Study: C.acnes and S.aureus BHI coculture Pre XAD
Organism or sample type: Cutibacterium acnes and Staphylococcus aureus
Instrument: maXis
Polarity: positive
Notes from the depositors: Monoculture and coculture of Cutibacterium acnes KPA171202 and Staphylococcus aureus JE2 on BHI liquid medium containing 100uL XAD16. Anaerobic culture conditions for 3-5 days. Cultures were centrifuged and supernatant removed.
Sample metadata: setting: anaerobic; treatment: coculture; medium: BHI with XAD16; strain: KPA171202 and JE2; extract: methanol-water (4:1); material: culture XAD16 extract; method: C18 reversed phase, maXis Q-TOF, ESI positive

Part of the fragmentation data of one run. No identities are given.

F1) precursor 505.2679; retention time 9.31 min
big peaks, above 50% of base peak | 136.0520
mid-size peaks, 10-50% | 138.0476 124.1123
small peaks, below 10% | 162.0670 137.0573 336.1779 218.1272 123.1181

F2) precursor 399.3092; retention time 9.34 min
big peaks, above 50% of base peak | 399.3074
mid-size peaks, 10-50% | 291.1719
small peaks, below 10% | 336.2268 397.2357 193.0864 95.0837 383.1371 120.0455 114.1109 213.0451 148.1137 143.0490 107.0898 258.2816 121.0331 155.0925 292.1772 118.0614

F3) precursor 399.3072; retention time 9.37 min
big peaks, above 50% of base peak | 399.3080
mid-size peaks, 10-50% | 336.2315
small peaks, below 10% | 213.0587 397.2276 291.1678 147.1158 332.0571 165.1664 292.1675 192.1315 395.9706 262.1443 187.0414 397.2918 163.0734 230.1255

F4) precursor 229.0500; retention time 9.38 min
big peaks, above 50% of base peak | 183.0900
mid-size peaks, 10-50% | 148.0876 184.0930
small peaks, below 10% | 155.0609 115.0564 181.0959 142.0710 149.0813 190.1234 200.1114 166.0603 125.0690 109.0661 168.0681 124.0899 191.1215 197.1094 97.0324 204.1258 172.0707 227.0455

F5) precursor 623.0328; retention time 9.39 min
big peaks, above 50% of base peak | 540.0059 623.0317
mid-size peaks, 10-50% | 477.9887 558.0165 393.9707 475.9932 455.9882 415.9718 413.9757 331.9531 541.0090
small peaks, below 10% | 351.9601 289.9433 457.9850 395.9657 373.9626 478.9879 291.9393 353.9539 204.9734

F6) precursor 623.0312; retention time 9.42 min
big peaks, above 50% of base peak | 540.0068 623.0330
mid-size peaks, 10-50% | 477.9903 558.0179 475.9937 393.9715 455.9881 415.9741 413.9775 331.9544 541.0099
small peaks, below 10% | 351.9600 289.9426 457.9858 329.9576 269.9375 559.0195 287.9470 478.9853 373.9645 291.9393

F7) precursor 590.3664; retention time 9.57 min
big peaks, above 50% of base peak | 590.3676 587.5457 530.3492 280.1538 588.5485
mid-size peaks, 10-50% | 234.1490 418.2209 310.3072 216.1381 262.1419 531.3493 150.1254 244.1383 281.1560 218.1534 278.1378 470.3234 474.2744 263.1543 475.2906 173.0993 302.1318 306.1890 471.3177 207.1353
small peaks, below 10% | 252.1677 588.3254 427.2414

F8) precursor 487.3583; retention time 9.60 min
big peaks, above 50% of base peak | 487.3613
mid-size peaks, 10-50% | 444.3468
small peaks, below 10% | 170.0587 485.3434 147.0515 209.1065 252.1748 319.1585 355.0846 118.0831 304.0780 177.1180 287.1049 331.2689 276.1154

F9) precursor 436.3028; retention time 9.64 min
big peaks, above 50% of base peak | 436.3013 174.9771
mid-size peaks, 10-50% | 324.1783 158.9773 389.1878 183.0115 234.1127 391.1814 165.0945
small peaks, below 10% | 201.0174 212.0489 172.9848 390.1901 434.2332 165.0580 176.9867 117.0690 219.0884 307.2025 222.1475 122.1045 103.1207 257.2197 151.1194 378.3170 252.1583 104.1298 136.0761

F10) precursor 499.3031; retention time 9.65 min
big peaks, above 50% of base peak | 499.3036 165.0890
mid-size peaks, 10-50% | 181.1191 335.2197
small peaks, below 10% | 236.1297 253.1781 190.1222 234.1081 336.2252 254.1295 212.2386 325.2335 167.1051 497.2898 237.1408 387.2216 221.0499 255.1283 206.1202 455.2109 208.1337 220.1096 103.0889 147.0884 161.1443 461.2788 189.0876 107.0695

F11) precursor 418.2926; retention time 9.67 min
big peaks, above 50% of base peak | 418.2929
mid-size peaks, 10-50% | 381.2821 306.1663 304.1487
small peaks, below 10% | 211.0398 382.2888 336.2280 130.0632 291.1616 205.0579 322.2095 109.0666 151.0341 99.0692 293.1382 135.1243 163.0881 234.1074 171.1409 187.0905 416.2675 375.1653 165.0923 180.1006 256.1408 144.0443 303.0923 356.9203

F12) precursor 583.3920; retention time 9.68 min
big peaks, above 50% of base peak | 583.3917
mid-size peaks, 10-50% | 447.2882 421.2544 558.0150 389.2462 335.1970 505.3351 313.1977 117.0908 317.1874 325.2170 233.1741 175.1345
small peaks, below 10% | 448.3033 385.2311 422.2579 563.3732 390.2517 561.3614 581.4205 324.0991 371.2348 354.2232 251.1359 307.2061 521.4014 289.1944 564.3737

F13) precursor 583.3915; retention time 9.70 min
big peaks, above 50% of base peak | 583.3937
mid-size peaks, 10-50% | 389.2509 558.0126 505.3347 117.0920 421.2573 447.2887 175.1324 563.3776 521.3888 331.2083 233.1789 313.2016 325.2111 367.2337
small peaks, below 10% | 115.0769 317.1843 409.2781 564.3754 273.1711 448.2884 353.2026 369.2407 545.3753 224.1806 427.2509 336.1867 309.1454

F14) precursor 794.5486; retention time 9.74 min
big peaks, above 50% of base peak | 607.3896 551.3284 495.2652 663.4502
mid-size peaks, 10-50% | 552.3332 664.4555 608.3968 496.2732 132.1019 439.2022 136.0613
small peaks, below 10% | 129.1000 609.4033 440.2012 665.4626 130.0898

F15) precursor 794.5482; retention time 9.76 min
big peaks, above 50% of base peak | 607.3901 551.3268 663.4535 495.2652
mid-size peaks, 10-50% | 552.3310 608.3942 664.4564 496.2651 132.1018 439.2036
small peaks, below 10% | 553.3312 136.0623 609.3929 440.2082 665.4518

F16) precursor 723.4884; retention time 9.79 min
big peaks, above 50% of base peak | 685.4354
mid-size peaks, 10-50% | 551.3282 495.2656 607.3913 686.4396 663.4538 552.3312 496.2699 608.3934
small peaks, below 10% | 664.4562 439.2015

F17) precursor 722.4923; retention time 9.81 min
big peaks, above 50% of base peak | 685.4356 551.3285 495.2660 607.3892
mid-size peaks, 10-50% | 552.3323 663.4515 496.2673 608.3949 439.2047 664.4564
small peaks, below 10% | 553.3372 686.4371 609.3988 497.2715 440.2042

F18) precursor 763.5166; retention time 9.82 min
big peaks, above 50% of base peak | 101.0711
mid-size peaks, 10-50% | 102.0903 551.3288 103.1249 495.2710 607.3956
small peaks, below 10% | 244.1274 663.4471 102.1296 98.0752 100.1125 103.0848 437.1881

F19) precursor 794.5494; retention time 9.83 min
big peaks, above 50% of base peak | 551.3269 607.3904 495.2645 663.4522
mid-size peaks, 10-50% | 608.3929 132.1019 552.3317 664.4576 496.2682 439.2058 609.3942 553.3336
small peaks, below 10% | 665.4655 136.0639

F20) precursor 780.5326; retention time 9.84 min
big peaks, above 50% of base peak | 607.3902 551.3267 495.2656 663.4507
mid-size peaks, 10-50% | 608.3951 552.3292 664.4522 496.2708 118.0846 665.4689 553.3359 116.0704 609.4003 439.2028
small peaks, below 10% | 440.2087 497.2702 100.0752 115.0844 353.1574

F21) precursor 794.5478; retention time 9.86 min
big peaks, above 50% of base peak | 551.3282 607.3911 495.2654 663.4540
mid-size peaks, 10-50% | 608.3917 552.3303 664.4572 496.2702 132.1014
small peaks, below 10% | 665.4597 609.4047 439.2021 553.3364 497.2701

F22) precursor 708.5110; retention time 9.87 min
big peaks, above 50% of base peak | 607.3893 551.3267 495.2654
mid-size peaks, 10-50% | 496.2685 608.3945 663.4521 552.3317 664.4557 439.1976 553.3334
small peaks, below 10% | 609.3914 440.2028 112.0558 283.1137 441.2105

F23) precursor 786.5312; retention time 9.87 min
big peaks, above 50% of base peak | 124.0870
mid-size peaks, 10-50% | 125.0813 495.2638 551.3293 607.3947 663.4537
small peaks, below 10% | 608.3936 552.3283 496.2694 126.0769 664.4644 122.0970

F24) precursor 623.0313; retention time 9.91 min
big peaks, above 50% of base peak | 540.0059 623.0324
mid-size peaks, 10-50% | 477.9896 558.0153 475.9934 393.9711 455.9861 413.9775 415.9711 331.9526 541.0070
small peaks, below 10% | 351.9600 457.9846 289.9423 287.9478 353.9564 373.9649 290.9287 291.9377 269.9355

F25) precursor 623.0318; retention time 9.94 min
big peaks, above 50% of base peak | 540.0057 623.0310
mid-size peaks, 10-50% | 477.9892 558.0167 393.9707 475.9931 455.9877 413.9762 415.9721 331.9535 541.0090
small peaks, below 10% | 351.9617 457.9809 289.9419 353.9547 373.9625 290.9279 559.0182 478.9926 291.9395

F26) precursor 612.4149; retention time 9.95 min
big peaks, above 50% of base peak | 612.4155
mid-size peaks, 10-50% | 447.2911 389.2483 505.3333 175.1342 299.2661 331.2077 371.2357 313.2042 117.0921
small peaks, below 10% | 563.3708 448.3095 564.3801 308.1474 215.1409 176.1346 446.2704 390.2536 487.3026 332.2139 609.3614 610.3537 118.0956 280.1567 294.1384 157.1009 203.1142 429.2723

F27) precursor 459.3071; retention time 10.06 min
big peaks, above 50% of base peak | 459.3081
mid-size peaks, 10-50% | 457.3476
small peaks, below 10% | 291.0758 241.0970 143.0872 400.3251 334.1814 144.0200 178.0952 275.1323

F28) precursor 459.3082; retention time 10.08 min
big peaks, above 50% of base peak | 459.3079
mid-size peaks, 10-50% | 457.3505
small peaks, below 10% | 268.1591 155.0703 341.2211 114.0945 403.2125 121.1058 208.0978 99.0808 367.2342 274.9884 169.0889 198.9955 349.1239

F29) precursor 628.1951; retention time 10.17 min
big peaks, above 50% of base peak | 223.0627 355.0682 299.0620 285.0104 359.0283 225.0446
mid-size peaks, 10-50% | 356.0673 300.0596 303.0176 266.1360 224.0667 167.0554 357.0691 297.0823 286.0103 301.0623 371.0973 281.0534 447.2855 374.0830 429.0914 226.0411 207.0283 268.9779 234.1479 132.1000
small peaks, below 10% | 331.2061 157.1243

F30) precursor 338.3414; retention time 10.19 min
big peaks, above 50% of base peak | 224.1279 336.2536
small peaks, below 10% | 247.2472 225.1329 195.0861 160.0698 266.1835 292.1595 248.1698 197.0947 218.2384 294.1618 153.1245 278.1480 305.2101 336.3521 137.0963 156.1340 180.0735 279.1200 228.0670

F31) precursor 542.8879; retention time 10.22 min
big peaks, above 50% of base peak | 482.3776 157.1216 540.5340 158.1300 183.0664 370.2627
mid-size peaks, 10-50% | 258.1328 236.1296 483.3842 156.0648 295.1961 371.2606 311.2926 541.3557 207.1060 264.1343 175.1351 201.0727 256.2680 283.2704 469.3046 487.3323 194.1192 331.2134 97.0682 273.1773 175.1164 215.1689

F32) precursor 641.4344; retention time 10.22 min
big peaks, above 50% of base peak | 641.4396 280.1550
mid-size peaks, 10-50% | 447.2910 389.2442 477.3152 117.0928 505.3328 175.1305 233.1750 298.1655 278.1356 244.1333 563.3782 532.2831 331.2045
small peaks, below 10% | 622.4340 503.3155 234.1506 621.4256 186.1228 313.1955 283.2607 322.1570 281.1545 564.3839 410.2936 216.1405 561.3521

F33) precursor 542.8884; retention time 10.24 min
big peaks, above 50% of base peak | 157.1217 482.3839 183.0654 240.1215
mid-size peaks, 10-50% | 540.5367 177.0903 293.1768 258.1296 284.2646 284.2929 429.2801 156.0670 370.2553 273.2085 311.2950 233.1769 176.1334 158.1247 242.1305 469.3211 256.2663 411.2632 197.0780 541.3562 483.3905 175.1331 225.0713 199.1010

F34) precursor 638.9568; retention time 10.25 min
big peaks, above 50% of base peak | 280.1552 389.2493
mid-size peaks, 10-50% | 447.2934 477.3193 505.3399 278.1407 262.1492 233.1752 298.1673 410.2871 563.3746 317.1846 175.1312 234.1497 157.1215 331.2116 313.1956 296.1448 291.2131 335.2010 478.3231 621.4186 336.1931 281.1557 637.4065 176.1379 545.3754
small peaks, below 10% | 429.2803

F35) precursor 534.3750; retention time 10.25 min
big peaks, above 50% of base peak | 282.2802
mid-size peaks, 10-50% | 281.2979 299.3030 403.1999 531.4982 157.1251 459.2637 371.2419 283.2795 532.4868 182.1349
small peaks, below 10% | 284.0893 429.2839 531.3931 460.2585 162.1218 135.0783 118.0935 437.2079 295.2031 417.2329 411.2674 419.2220 532.3526 225.1088 436.1494 208.1335 219.0167

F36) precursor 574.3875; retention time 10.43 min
big peaks, above 50% of base peak | 574.3865
mid-size peaks, 10-50% | 157.1261
small peaks, below 10% | 353.2365 411.2751 195.0652 572.3922 429.2918 571.4697 572.0370 197.0853 211.0575 241.0679 571.2574 155.1094 571.5616 169.0490 216.1738 239.1003 527.3418 97.0665 223.0642 215.1327 371.2357 187.0572 320.1625 151.1474 279.0787 116.0802

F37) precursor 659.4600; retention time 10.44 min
big peaks, above 50% of base peak | 659.4584
mid-size peaks, 10-50% | 599.4437 269.1492 495.2706 353.2029 465.3315 600.4468 223.1440 551.3249 334.1253 547.3283 252.1245 577.4570
small peaks, below 10% | 417.2725 333.1417 607.3928 487.3044 229.1570 473.2850 354.2095 115.0780 335.2735 381.2783 598.4100 443.3269 249.0756 474.2857 601.4407

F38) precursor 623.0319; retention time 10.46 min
big peaks, above 50% of base peak | 540.0068 623.0316
mid-size peaks, 10-50% | 477.9890 558.0153 475.9937 393.9706 455.9866 413.9765 541.0081 415.9712 331.9549
small peaks, below 10% | 351.9615 289.9444 457.9867 373.9658 559.0198 353.9545 311.9479

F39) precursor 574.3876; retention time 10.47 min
big peaks, above 50% of base peak | 574.3881
mid-size peaks, 10-50% | 157.1202 572.3909
small peaks, below 10% | 371.2396 158.1277 233.1758 241.0673 115.0743 429.2918 266.1383 193.0910 353.2262 155.0704 572.0286 273.2142 545.3594 286.1714 512.3585 572.4721 469.3033 571.3978 125.0704 400.2448 487.3237 431.3108 124.0899 189.1007 224.9670

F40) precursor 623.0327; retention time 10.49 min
big peaks, above 50% of base peak | 623.0323 540.0060
mid-size peaks, 10-50% | 477.9884 558.0166 475.9938 393.9704 455.9872 413.9763 415.9716 541.0115
small peaks, below 10% | 351.9608 331.9542 457.9846 329.9575 289.9427 287.9468 353.9549 333.9498 559.0165 395.9673 291.9402 478.9880 352.9419

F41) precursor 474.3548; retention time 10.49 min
big peaks, above 50% of base peak | 474.3548
mid-size peaks, 10-50% | 362.2292
small peaks, below 10% | 471.3658 250.1016 363.2361 432.2023 472.3691 232.0966 472.3384 294.1611 155.0695 216.1081 360.2253 364.2329

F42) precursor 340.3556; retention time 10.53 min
big peaks, above 50% of base peak | 340.3567
mid-size peaks, 10-50% | 338.2865 134.0991
small peaks, below 10% | 294.1697 295.1756 135.1120 102.0864 169.0746 313.1633 279.1505 247.1539 263.1494 149.1331 338.2136 242.2394 228.2370 167.0691 298.1603

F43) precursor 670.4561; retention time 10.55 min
big peaks, above 50% of base peak | 299.3050 670.4599
mid-size peaks, 10-50% | 282.2807 281.2964 537.5322 505.3330 389.2493 447.2949 538.5361 175.1329 117.0920 313.2039 300.3064 331.2099 308.1541 621.4168 197.1159 563.4127 186.1225 229.1574 448.3089 563.3749 99.0777 291.2090 619.4106
small peaks, below 10% | 506.3395 371.2435 233.1785

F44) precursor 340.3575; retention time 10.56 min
big peaks, above 50% of base peak | 340.3565
mid-size peaks, 10-50% | 338.2864
small peaks, below 10% | 134.0968 256.2580 294.1750 266.1907 102.0898 253.1459 252.1165 100.1157 200.1506 280.1586 255.1226 262.1618

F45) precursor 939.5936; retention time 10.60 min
big peaks, above 50% of base peak | 939.5975
small peaks, below 10% | 528.2999 471.2393 415.1744 582.2394 472.2409 473.2444 638.2972 219.1763 584.3771 732.4113 676.3607 416.1789 620.2943 527.2953 529.2999 149.0605 417.1819 694.3751 585.3647 641.4485 639.4244 695.3675 639.3051 789.4689 788.4788 564.2306 190.0988

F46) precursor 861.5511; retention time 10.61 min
big peaks, above 50% of base peak | 415.1766 471.2373 527.3011
mid-size peaks, 10-50% | 472.2431 528.3070 416.1770 563.2258 581.2370 675.3552
small peaks, below 10% | 149.0603 619.2938 731.4161 564.2299 219.1711 676.3508 267.1219 417.1825 732.4158 529.3124 583.3639 637.3073 473.2454 861.5472 163.1132 582.2391 365.1977 205.1185 107.0485

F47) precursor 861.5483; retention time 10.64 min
big peaks, above 50% of base peak | 415.1746 471.2365 527.2997
mid-size peaks, 10-50% | 528.3031 416.1737 563.2223 619.2844 472.2416 675.3602 219.1764 581.2414 163.1120 564.2355 267.1187 583.3489
small peaks, below 10% | 149.0581 800.5232 861.5355 309.1306 637.3030 676.3521 732.4216 859.2015 433.1893 107.0480 620.3168 584.3540 342.0959

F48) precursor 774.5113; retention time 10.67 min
big peaks, above 50% of base peak | 774.5119
mid-size peaks, 10-50% | 334.1648 714.4943 352.1721 715.4953 335.1692 306.1697
small peaks, below 10% | 288.1579 542.3460 654.4644 602.3656 350.1595 261.1449 353.1788 772.5409 241.1186 131.0511 712.4697 171.0810 316.1566 270.1483 414.2708 345.1198 245.1382 260.1610 519.3067 358.2353 600.3428

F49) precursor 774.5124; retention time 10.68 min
big peaks, above 50% of base peak | 774.5070
mid-size peaks, 10-50% | 714.4921 334.1638 602.3688 288.1610
small peaks, below 10% | 352.1794 772.5018 295.1207 350.1664 353.1772 715.5015 316.1530 542.3461 654.4688 306.1775 242.1590 245.1192 490.2436 658.4415 289.1586 413.2774 771.4544 600.3515 332.1555 655.4537 603.3613 355.0667 227.0609

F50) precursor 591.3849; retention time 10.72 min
big peaks, above 50% of base peak | 213.0772 310.3103 591.3879 157.1214
mid-size peaks, 10-50% | 588.5550 481.2677 193.0517 479.2641 589.4296 311.3149 285.1330 211.0595 327.3375 295.1888 589.5769 229.0688 309.3249 588.4525 139.0753 430.2791 214.0776 169.0841 185.0831 589.4007 138.0614 487.3328 411.2851 531.3610

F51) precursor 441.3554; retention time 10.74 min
big peaks, above 50% of base peak | 441.3575
small peaks, below 10% | 209.1152 185.0665 215.0660 403.2849 328.2045 246.1042 183.1565 118.0833
